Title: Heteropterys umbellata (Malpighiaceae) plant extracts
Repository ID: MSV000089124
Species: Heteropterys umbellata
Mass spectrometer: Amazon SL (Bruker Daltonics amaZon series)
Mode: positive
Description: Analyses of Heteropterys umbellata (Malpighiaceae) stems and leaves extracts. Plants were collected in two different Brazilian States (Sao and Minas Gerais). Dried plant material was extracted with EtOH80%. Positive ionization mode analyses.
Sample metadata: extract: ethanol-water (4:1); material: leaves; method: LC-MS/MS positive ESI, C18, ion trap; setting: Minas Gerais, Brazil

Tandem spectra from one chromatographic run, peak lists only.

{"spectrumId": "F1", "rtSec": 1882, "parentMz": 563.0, "ms2": {"211.0": 59,"253.2": 43,"255.0": 83,"265.1": 55,"267.2": 71,"271.1": 41,"283.1": 43,"323.2": 48,"325.0": 37,"329.2": 57,"343.2": 41,"357.2": 79,"403.3": 100,"431.2": 57,"443.2": 37,"471.3": 36,"475.2": 40,"477.2": 62,"488.2": 56,"489.2": 71,"527.3": 72,"545.4": 76}}

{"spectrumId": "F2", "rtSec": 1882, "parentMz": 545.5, "ms2": {"181.3": 41,"182.9": 40,"195.2": 44,"209.1": 100,"223.1": 91,"225.1": 51,"237.1": 43,"251.1": 50,"255.2": 55,"282.2": 45,"283.1": 59,"285.2": 42,"297.2": 64,"299.1": 48,"311.2": 45,"323.0": 56,"325.2": 59,"353.3": 40,"355.2": 49,"385.2": 55,"415.1": 40,"511.5": 39}}

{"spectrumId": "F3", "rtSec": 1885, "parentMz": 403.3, "ms2": {"195.1": 56,"195.4": 5,"210.9": 26,"211.6": 79,"212.0": 9,"212.9": 100,"213.3": 10,"264.1": 58,"264.4": 5,"329.1": 45,"344.0": 5}}

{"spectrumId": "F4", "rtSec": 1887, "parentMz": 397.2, "ms2": {"123.2": 8,"173.3": 8,"175.1": 8,"177.1": 9,"191.2": 8,"209.1": 35,"232.9": 11,"235.0": 9,"249.1": 9,"255.2": 8,"265.1": 14,"279.1": 14,"309.2": 9,"336.1": 28,"337.3": 8,"339.0": 19,"351.1": 14,"365.1": 9,"378.2": 32,"379.3": 100,"379.6": 22,"397.3": 9}}

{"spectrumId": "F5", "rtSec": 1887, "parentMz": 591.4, "ms2": {"181.2": 31,"209.1": 34,"211.1": 33,"237.0": 56,"251.1": 49,"255.1": 72,"271.0": 53,"279.1": 47,"283.2": 37,"285.2": 39,"311.1": 84,"329.2": 100,"330.1": 34,"343.3": 32,"345.1": 36,"369.2": 40,"371.2": 39,"387.3": 32,"403.2": 33,"505.2": 41,"516.2": 47,"517.3": 53}}

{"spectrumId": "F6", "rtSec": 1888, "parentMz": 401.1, "ms2": {"137.3": 42,"169.2": 23,"180.0": 26,"181.2": 33,"183.1": 49,"196.1": 23,"197.0": 56,"227.1": 22,"237.1": 39,"239.0": 40,"253.2": 100,"257.1": 25,"269.1": 58,"271.1": 38,"277.9": 22,"283.0": 32,"297.2": 23,"311.3": 68,"313.2": 47,"327.1": 53,"333.2": 26,"355.1": 34}}

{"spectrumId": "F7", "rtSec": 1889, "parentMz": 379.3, "ms2": {"226.1": 17,"226.4": 1,"276.2": 17,"276.6": 1,"288.2": 1,"318.3": 23,"318.7": 3,"323.1": 20,"323.5": 2,"336.2": 30,"336.6": 3,"360.1": 11,"379.3": 100,"379.7": 23}}

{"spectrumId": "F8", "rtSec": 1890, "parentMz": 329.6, "ms2": {"123.3": 69,"123.7": 7,"137.3": 39,"181.1": 59,"181.4": 5,"182.2": 100,"182.6": 10,"197.2": 15,"197.9": 69,"198.3": 6,"255.1": 33}}

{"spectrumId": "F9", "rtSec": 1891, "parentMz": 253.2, "ms2": {"111.2": 46,"178.9": 17,"180.9": 100,"233.9": 94}}

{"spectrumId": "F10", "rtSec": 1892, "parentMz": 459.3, "ms2": {"137.3": 27,"169.2": 33,"177.1": 35,"181.1": 54,"197.0": 78,"208.0": 27,"209.1": 39,"211.0": 50,"237.0": 51,"253.0": 33,"255.2": 75,"269.1": 45,"271.2": 43,"311.1": 75,"329.2": 81,"385.2": 74,"387.1": 47,"409.2": 44,"409.8": 32,"425.2": 30,"427.2": 32,"441.3": 100}}

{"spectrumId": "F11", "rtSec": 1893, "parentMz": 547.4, "ms2": {"211.1": 47,"223.2": 62,"251.1": 54,"255.1": 74,"265.3": 72,"267.1": 68,"283.2": 42,"295.2": 44,"297.1": 89,"301.1": 54,"311.1": 43,"327.1": 61,"339.2": 51,"341.1": 52,"355.2": 72,"387.2": 46,"415.2": 100,"454.2": 40,"459.2": 49,"473.4": 52,"474.1": 67,"513.3": 50}}

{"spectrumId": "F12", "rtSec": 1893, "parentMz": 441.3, "ms2": {"139.3": 40,"171.2": 36,"191.2": 45,"203.1": 54,"211.3": 32,"253.1": 53,"267.2": 67,"268.3": 36,"269.1": 47,"283.3": 30,"293.2": 40,"294.1": 48,"309.1": 52,"311.2": 34,"342.9": 29,"351.3": 30,"354.2": 27,"367.1": 81,"405.2": 43,"423.3": 100,"436.8": 42,"441.1": 27}}

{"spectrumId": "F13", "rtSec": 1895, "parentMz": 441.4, "ms2": {"151.2": 3,"157.1": 7,"173.2": 7,"203.1": 7,"219.1": 19,"220.1": 9,"255.2": 11,"265.2": 24,"266.1": 7,"287.1": 10,"293.2": 100,"293.6": 12,"365.2": 15,"377.2": 8,"383.2": 9,"395.3": 7,"405.4": 8,"423.2": 23,"423.5": 6}}

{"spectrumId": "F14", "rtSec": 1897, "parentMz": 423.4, "ms2": {"123.3": 31,"161.1": 69,"161.5": 9,"178.9": 83,"179.3": 9,"191.3": 14,"294.9": 100,"295.3": 12,"352.2": 12,"405.5": 52,"405.7": 13,"406.0": 3}}

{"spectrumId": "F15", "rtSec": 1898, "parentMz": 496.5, "ms2": {"184.1": 35,"184.5": 6,"293.2": 4,"478.3": 100,"478.7": 21,"479.3": 21,"479.6": 7}}

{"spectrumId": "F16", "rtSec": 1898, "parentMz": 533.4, "ms2": {"179.1": 49,"197.0": 80,"209.0": 47,"211.0": 41,"237.2": 41,"251.2": 47,"253.2": 47,"255.2": 49,"269.2": 46,"271.1": 100,"285.1": 46,"311.2": 73,"325.2": 67,"327.2": 45,"341.3": 47,"343.1": 41,"351.2": 53,"385.2": 50,"393.3": 41,"399.2": 51,"403.2": 45,"459.3": 94}}

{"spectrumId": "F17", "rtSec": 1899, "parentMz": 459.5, "ms2": {"179.2": 23,"181.2": 27,"183.1": 20,"195.1": 28,"197.0": 40,"211.2": 28,"237.2": 33,"251.1": 21,"253.1": 28,"255.1": 34,"267.1": 22,"269.2": 33,"295.2": 20,"311.1": 100,"327.2": 37,"329.2": 79,"371.1": 19,"385.2": 59,"423.2": 32,"424.2": 22,"440.3": 19,"441.2": 77}}

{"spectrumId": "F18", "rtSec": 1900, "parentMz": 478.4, "ms2": {"163.1": 10,"181.0": 4,"184.2": 3,"283.3": 13,"295.3": 5,"419.3": 100,"419.7": 15,"420.2": 14,"459.3": 4}}

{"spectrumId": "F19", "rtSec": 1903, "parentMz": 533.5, "ms2": {"181.1": 48,"195.0": 50,"197.0": 71,"211.1": 55,"230.8": 38,"237.1": 73,"239.1": 42,"253.1": 35,"255.0": 65,"271.1": 86,"285.2": 43,"311.2": 72,"312.1": 45,"327.3": 75,"329.2": 75,"341.2": 43,"401.2": 43,"403.3": 100,"457.3": 46,"459.1": 82,"497.2": 40,"515.3": 95}}

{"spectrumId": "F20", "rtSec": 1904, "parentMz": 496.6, "ms2": {"184.1": 50,"184.5": 9,"203.0": 3,"223.1": 3,"235.0": 3,"237.2": 6,"251.0": 3,"253.0": 4,"265.1": 4,"275.1": 3,"325.1": 3,"349.1": 7,"435.2": 4,"437.3": 9,"439.3": 4,"461.3": 5,"477.2": 5,"478.4": 100,"478.7": 22,"479.4": 19,"479.8": 4,"496.8": 3}}

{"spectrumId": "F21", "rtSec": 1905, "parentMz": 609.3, "ms2": {"181.1": 44,"211.1": 52,"255.1": 100,"269.1": 55,"271.1": 43,"301.2": 29,"309.1": 38,"325.0": 27,"327.1": 30,"329.2": 95,"331.2": 29,"343.2": 46,"345.1": 85,"346.2": 34,"367.2": 39,"401.1": 42,"403.2": 89,"461.2": 33,"535.2": 45,"549.2": 32,"555.2": 32,"591.4": 31}}

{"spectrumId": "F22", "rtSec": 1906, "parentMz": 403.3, "ms2": {"197.1": 81,"197.8": 16,"211.1": 100,"211.5": 9,"212.2": 5,"221.1": 40,"221.5": 4,"253.1": 29,"255.2": 76,"255.6": 7,"269.2": 60,"269.6": 6,"369.3": 15}}

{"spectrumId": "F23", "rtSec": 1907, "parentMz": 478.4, "ms2": {"137.3": 5,"163.1": 10,"166.1": 5,"180.9": 3,"195.1": 6,"219.2": 4,"239.3": 12,"265.3": 4,"283.3": 20,"291.1": 4,"377.1": 4,"389.2": 3,"419.3": 100,"419.7": 13,"420.2": 19,"420.5": 3,"459.5": 8}}

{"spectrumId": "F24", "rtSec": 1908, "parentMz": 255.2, "ms2": {"122.2": 36,"138.3": 20,"181.2": 45,"181.4": 13,"193.2": 17,"196.9": 100,"197.4": 10,"222.9": 66,"223.4": 7}}

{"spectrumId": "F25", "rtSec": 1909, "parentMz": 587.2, "ms2": {"222.9": 28,"235.2": 22,"238.1": 25,"251.0": 67,"255.1": 36,"265.1": 47,"267.2": 22,"294.1": 25,"295.1": 70,"325.2": 100,"327.1": 21,"329.2": 20,"339.1": 24,"343.1": 33,"345.1": 54,"401.2": 31,"415.1": 47,"527.8": 26,"540.3": 26,"551.0": 28,"553.4": 40,"576.5": 25}}

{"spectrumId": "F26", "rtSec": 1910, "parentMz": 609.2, "ms2": {"195.0": 83,"197.2": 61,"237.1": 49,"253.1": 47,"255.1": 36,"269.0": 42,"279.2": 59,"321.1": 54,"327.1": 40,"329.2": 100,"331.1": 52,"343.2": 60,"379.4": 60,"386.4": 48,"387.3": 46,"403.2": 43,"476.2": 48,"491.3": 40,"533.2": 38,"535.3": 40,"575.3": 68,"591.4": 85}}

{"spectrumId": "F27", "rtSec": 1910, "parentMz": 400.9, "ms2": {"188.4": 26,"197.0": 37,"209.0": 30,"237.0": 45,"240.0": 42,"253.1": 100,"254.2": 30,"269.1": 41,"271.0": 37,"283.4": 48,"285.1": 28,"291.8": 34,"311.3": 53,"313.1": 55,"325.2": 32,"327.2": 50,"337.2": 40,"342.2": 28,"367.1": 29,"382.4": 88,"382.8": 31,"383.3": 39}}

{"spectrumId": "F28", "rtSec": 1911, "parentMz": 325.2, "ms2": {"155.3": 41,"155.7": 4,"163.9": 72,"164.4": 9,"180.9": 100,"181.3": 11,"193.2": 60,"193.6": 5,"207.2": 43,"231.2": 38,"251.0": 70,"251.3": 13,"267.1": 57,"307.1": 47}}

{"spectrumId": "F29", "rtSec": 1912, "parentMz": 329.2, "ms2": {"173.0": 7,"195.2": 62,"195.6": 6,"196.9": 56,"197.3": 4,"255.2": 63,"255.4": 20,"271.1": 11,"294.2": 100,"294.6": 12}}

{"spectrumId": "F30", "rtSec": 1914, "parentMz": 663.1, "ms2": {"209.1": 43,"252.1": 45,"255.1": 53,"283.1": 86,"307.3": 61,"311.1": 94,"341.3": 77,"345.2": 67,"383.1": 45,"385.2": 47,"395.2": 46,"396.3": 51,"401.1": 100,"431.1": 79,"441.2": 45,"443.2": 73,"459.1": 64,"475.2": 47,"517.3": 58,"518.1": 53,"634.7": 66,"645.2": 72}}

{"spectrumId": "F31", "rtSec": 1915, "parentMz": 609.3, "ms2": {"237.2": 42,"253.1": 42,"267.4": 35,"269.1": 40,"271.1": 38,"293.2": 97,"311.2": 31,"321.1": 28,"329.2": 60,"342.2": 28,"343.1": 60,"345.0": 29,"353.2": 33,"355.2": 69,"363.2": 57,"387.2": 100,"401.2": 52,"403.3": 37,"433.9": 28,"477.2": 66,"535.2": 44,"551.2": 35}}

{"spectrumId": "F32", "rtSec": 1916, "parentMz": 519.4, "ms2": {"181.1": 68,"197.1": 57,"211.1": 41,"221.2": 38,"237.1": 39,"251.1": 54,"253.0": 35,"255.1": 62,"271.1": 81,"287.0": 36,"295.1": 46,"297.1": 35,"357.1": 49,"358.2": 56,"387.3": 74,"431.1": 41,"444.3": 57,"445.2": 53,"455.1": 38,"483.3": 53,"501.3": 100,"501.6": 35}}

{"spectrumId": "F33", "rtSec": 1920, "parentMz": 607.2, "ms2": {"197.2": 29,"211.0": 65,"213.2": 38,"255.2": 75,"269.9": 33,"271.1": 79,"301.0": 39,"307.2": 53,"311.1": 100,"325.2": 34,"327.1": 52,"329.2": 58,"363.2": 46,"367.1": 38,"415.2": 32,"421.3": 30,"477.2": 35,"533.2": 97,"534.2": 31,"545.3": 33,"573.4": 62,"589.2": 45}}

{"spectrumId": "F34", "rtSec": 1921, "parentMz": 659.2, "ms2": {"237.1": 76,"251.1": 59,"253.0": 48,"255.1": 53,"256.1": 50,"265.1": 88,"267.2": 70,"293.1": 94,"297.1": 100,"305.3": 46,"307.2": 65,"339.3": 63,"341.1": 79,"351.3": 82,"353.0": 82,"411.2": 43,"413.3": 55,"425.1": 53,"511.3": 63,"513.4": 47,"585.2": 51,"640.2": 56}}

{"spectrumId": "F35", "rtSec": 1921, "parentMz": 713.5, "ms2": {"251.1": 62,"252.1": 40,"295.2": 47,"307.2": 41,"311.1": 86,"325.3": 58,"335.2": 37,"357.2": 43,"359.2": 100,"373.1": 38,"381.2": 55,"385.1": 50,"403.2": 97,"407.1": 58,"437.3": 40,"466.9": 42,"511.3": 46,"580.5": 65,"625.3": 42,"639.2": 43,"675.2": 38,"695.2": 43}}

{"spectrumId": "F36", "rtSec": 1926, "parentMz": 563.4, "ms2": {"179.1": 50,"193.0": 38,"209.0": 61,"235.1": 48,"255.1": 68,"269.2": 40,"283.1": 42,"285.9": 42,"299.3": 41,"309.2": 48,"341.2": 65,"343.3": 86,"357.2": 92,"371.3": 50,"399.9": 42,"403.2": 59,"417.3": 43,"431.2": 52,"477.2": 37,"489.2": 38,"527.3": 100,"545.3": 74}}

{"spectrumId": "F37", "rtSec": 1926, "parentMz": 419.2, "ms2": {"123.2": 14,"137.2": 27,"179.1": 28,"195.1": 14,"197.1": 16,"211.0": 32,"227.0": 24,"239.1": 14,"251.2": 16,"255.2": 14,"271.1": 54,"285.3": 16,"287.0": 27,"330.2": 15,"334.9": 13,"341.2": 15,"344.3": 16,"345.2": 100,"345.5": 14,"361.4": 27,"401.1": 72,"419.1": 16}}

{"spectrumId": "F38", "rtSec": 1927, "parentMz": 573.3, "ms2": {"209.0": 49,"223.0": 33,"237.2": 35,"251.2": 36,"255.0": 33,"267.1": 47,"271.1": 40,"281.2": 35,"301.1": 32,"324.1": 52,"327.3": 36,"329.3": 43,"351.2": 38,"353.2": 53,"371.3": 42,"383.3": 37,"411.0": 34,"426.2": 35,"441.2": 45,"453.1": 33,"519.3": 43,"555.4": 100}}

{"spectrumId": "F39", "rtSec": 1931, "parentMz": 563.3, "ms2": {"207.1": 41,"209.0": 42,"251.1": 66,"253.2": 47,"255.0": 50,"267.1": 100,"281.1": 63,"283.0": 64,"299.1": 54,"323.1": 57,"329.1": 56,"341.2": 81,"345.1": 71,"371.1": 57,"403.2": 71,"415.2": 78,"475.2": 71,"489.2": 95,"509.3": 54,"510.3": 45,"527.3": 49,"545.3": 63}}

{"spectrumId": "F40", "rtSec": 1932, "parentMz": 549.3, "ms2": {"227.1": 26,"253.0": 24,"255.0": 39,"267.2": 28,"271.1": 68,"283.1": 40,"285.1": 72,"309.2": 48,"313.1": 24,"327.2": 44,"329.2": 43,"341.2": 42,"342.1": 35,"345.2": 29,"359.3": 24,"398.8": 31,"419.2": 46,"461.3": 50,"475.2": 78,"489.3": 30,"513.2": 42,"531.3": 100}}

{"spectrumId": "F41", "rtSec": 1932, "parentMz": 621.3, "ms2": {"235.1": 40,"246.8": 38,"251.1": 39,"253.1": 40,"266.0": 47,"267.2": 61,"271.1": 49,"283.1": 43,"285.1": 35,"293.2": 45,"313.2": 42,"329.2": 41,"341.1": 54,"343.2": 52,"357.2": 100,"370.4": 45,"399.2": 37,"415.1": 52,"429.2": 58,"461.3": 49,"513.2": 49,"547.3": 44}}

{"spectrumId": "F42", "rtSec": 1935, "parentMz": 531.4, "ms2": {"163.1": 31,"175.1": 59,"175.5": 7,"177.2": 100,"177.6": 11,"185.3": 30,"221.9": 17,"245.7": 7,"283.2": 58,"283.6": 6,"291.1": 47,"291.5": 6,"293.0": 31,"319.2": 26,"337.2": 28,"467.2": 4,"485.2": 7,"512.3": 27,"513.3": 21,"514.1": 30}}

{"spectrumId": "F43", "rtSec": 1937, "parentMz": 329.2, "ms2": {"123.2": 17,"137.2": 63,"165.2": 21,"175.0": 32,"177.2": 19,"181.1": 26,"183.1": 32,"213.1": 24,"235.3": 25,"239.1": 17,"250.9": 30,"253.0": 98,"253.3": 18,"255.1": 100,"255.5": 18,"271.1": 13,"310.3": 28,"311.2": 45,"312.1": 12,"327.2": 18,"329.2": 97,"329.5": 21}}

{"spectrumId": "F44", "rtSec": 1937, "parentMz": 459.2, "ms2": {"179.1": 29,"181.0": 52,"195.1": 30,"197.1": 50,"237.1": 60,"251.0": 41,"253.1": 93,"255.1": 73,"256.1": 26,"267.1": 41,"269.2": 45,"271.1": 100,"280.6": 30,"311.1": 43,"329.1": 55,"367.0": 31,"385.2": 27,"399.2": 25,"407.3": 32,"423.2": 40,"425.2": 32,"441.2": 69}}

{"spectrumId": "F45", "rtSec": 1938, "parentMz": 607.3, "ms2": {"197.1": 55,"223.1": 40,"237.2": 58,"251.2": 42,"253.1": 59,"255.0": 63,"268.2": 36,"285.1": 62,"287.1": 59,"293.1": 38,"297.1": 35,"311.2": 47,"313.2": 58,"329.2": 66,"345.1": 40,"385.2": 37,"400.2": 48,"401.1": 37,"403.1": 100,"442.2": 37,"533.3": 53,"589.2": 39}}

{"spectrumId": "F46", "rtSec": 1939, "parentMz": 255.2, "ms2": {"95.4": 59,"95.8": 5,"123.2": 61,"123.6": 7,"196.8": 100,"197.2": 11}}

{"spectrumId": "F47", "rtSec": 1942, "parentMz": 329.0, "ms2": {"123.3": 15,"137.3": 31,"175.0": 24,"176.9": 13,"177.4": 10,"181.3": 26,"183.0": 32,"195.1": 17,"211.2": 11,"238.2": 16,"239.9": 9,"251.0": 48,"251.9": 10,"252.9": 82,"253.4": 22,"255.1": 54,"255.5": 10,"283.4": 12,"293.1": 12,"310.1": 29,"311.2": 34,"329.1": 100}}

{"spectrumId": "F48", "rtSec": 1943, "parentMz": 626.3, "ms2": {"211.1": 28,"253.1": 25,"255.2": 36,"269.1": 74,"271.1": 39,"285.1": 38,"295.2": 29,"321.2": 54,"323.2": 37,"329.2": 31,"337.2": 36,"343.2": 27,"345.2": 43,"365.2": 31,"366.1": 25,"379.2": 27,"417.2": 100,"477.2": 44,"494.2": 26,"501.3": 25,"540.3": 25,"551.3": 98}}

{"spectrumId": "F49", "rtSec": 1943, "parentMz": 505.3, "ms2": {"195.1": 17,"197.1": 20,"198.3": 19,"209.1": 74,"210.0": 17,"253.1": 25,"271.0": 39,"281.1": 17,"283.1": 58,"286.0": 21,"297.1": 35,"299.1": 25,"313.1": 16,"345.1": 37,"357.1": 43,"375.1": 23,"429.1": 27,"431.1": 85,"446.1": 20,"447.2": 19,"470.2": 20,"487.3": 100}}

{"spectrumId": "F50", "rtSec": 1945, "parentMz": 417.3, "ms2": {"125.2": 29,"195.2": 42,"197.0": 6,"209.1": 5,"254.9": 100,"255.3": 9,"385.2": 92,"385.6": 8}}

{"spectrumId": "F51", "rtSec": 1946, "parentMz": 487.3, "ms2": {"157.9": 59,"158.3": 7,"167.1": 25,"177.2": 5,"216.9": 6,"230.9": 27,"231.2": 30,"249.1": 96,"249.5": 10,"279.1": 100,"279.5": 12,"281.2": 17,"283.0": 4,"372.1": 43,"372.4": 4,"425.1": 40,"425.4": 4,"440.8": 21,"443.2": 39,"453.2": 23,"467.9": 21,"469.1": 27}}

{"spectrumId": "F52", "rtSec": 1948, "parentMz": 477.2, "ms2": {"137.3": 22,"181.2": 25,"197.0": 40,"197.4": 14,"211.1": 27,"237.1": 24,"253.1": 29,"255.1": 82,"269.1": 97,"271.1": 27,"285.2": 25,"300.2": 16,"329.2": 79,"345.1": 30,"357.1": 23,"385.1": 24,"389.4": 21,"403.2": 87,"459.2": 100,"459.6": 15,"475.5": 22,"477.5": 26}}

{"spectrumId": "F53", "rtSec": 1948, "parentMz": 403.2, "ms2": {"123.3": 23,"151.1": 7,"153.2": 7,"179.1": 16,"181.2": 10,"183.1": 14,"197.1": 22,"211.1": 7,"255.1": 95,"255.5": 14,"271.1": 39,"283.3": 23,"297.0": 11,"309.2": 9,"311.2": 6,"329.2": 100,"329.6": 12,"330.0": 8,"367.2": 8,"385.2": 61,"385.6": 6,"403.3": 22}}

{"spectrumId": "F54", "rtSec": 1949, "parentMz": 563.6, "ms2": {"197.1": 49,"255.0": 41,"267.1": 49,"271.1": 92,"281.1": 39,"282.1": 39,"299.0": 42,"307.2": 43,"327.1": 44,"342.2": 49,"343.0": 56,"357.2": 75,"359.1": 43,"371.2": 73,"403.2": 95,"431.2": 100,"477.2": 47,"489.2": 78,"527.3": 53,"529.2": 63,"531.2": 60,"545.3": 44}}

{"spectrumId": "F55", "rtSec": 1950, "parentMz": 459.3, "ms2": {"169.1": 9,"182.9": 30,"219.3": 23,"221.3": 35,"221.7": 3,"239.2": 4,"274.2": 22,"310.2": 53,"310.6": 4,"383.2": 19,"385.2": 3,"440.1": 23,"458.9": 100,"459.3": 10}}

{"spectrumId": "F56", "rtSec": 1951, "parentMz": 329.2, "ms2": {"123.3": 61,"123.7": 7,"137.2": 15,"164.8": 24,"181.2": 19,"183.2": 19,"195.2": 100,"195.6": 12,"197.2": 14,"240.2": 61,"240.6": 7,"255.1": 97,"255.4": 9,"279.9": 72,"280.3": 8,"295.3": 40,"295.7": 4,"297.1": 26}}

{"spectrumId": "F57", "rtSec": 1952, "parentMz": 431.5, "ms2": {"209.1": 100,"209.5": 11,"248.4": 76,"248.8": 9,"271.1": 10,"323.2": 7,"357.2": 12,"365.3": 40,"365.7": 5,"372.8": 10,"374.2": 4,"398.9": 12}}

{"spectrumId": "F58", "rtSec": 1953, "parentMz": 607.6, "ms2": {"211.1": 44,"238.1": 48,"253.0": 45,"255.2": 57,"269.1": 65,"277.1": 39,"285.1": 100,"293.1": 40,"309.2": 68,"311.2": 48,"325.2": 79,"327.1": 42,"329.2": 77,"359.1": 36,"385.1": 51,"419.3": 48,"443.2": 48,"459.2": 42,"475.1": 55,"477.2": 87,"533.2": 69,"571.5": 35}}

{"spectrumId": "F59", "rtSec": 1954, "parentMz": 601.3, "ms2": {"209.1": 37,"223.0": 51,"237.1": 41,"241.2": 27,"251.0": 100,"265.1": 31,"268.9": 31,"325.1": 47,"327.1": 26,"329.3": 34,"339.2": 28,"341.2": 38,"353.3": 35,"367.2": 28,"395.2": 30,"395.5": 29,"440.2": 33,"441.2": 52,"455.3": 35,"471.2": 88,"565.2": 37,"582.3": 28}}

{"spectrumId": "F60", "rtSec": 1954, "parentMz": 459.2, "ms2": {"137.1": 17,"177.2": 32,"197.1": 29,"211.1": 36,"237.1": 17,"238.1": 31,"251.0": 26,"253.2": 22,"255.1": 46,"267.1": 28,"271.1": 17,"311.1": 45,"327.1": 33,"329.2": 33,"340.2": 22,"341.0": 16,"367.2": 18,"381.3": 18,"385.2": 100,"423.3": 15,"427.2": 18,"441.3": 43}}
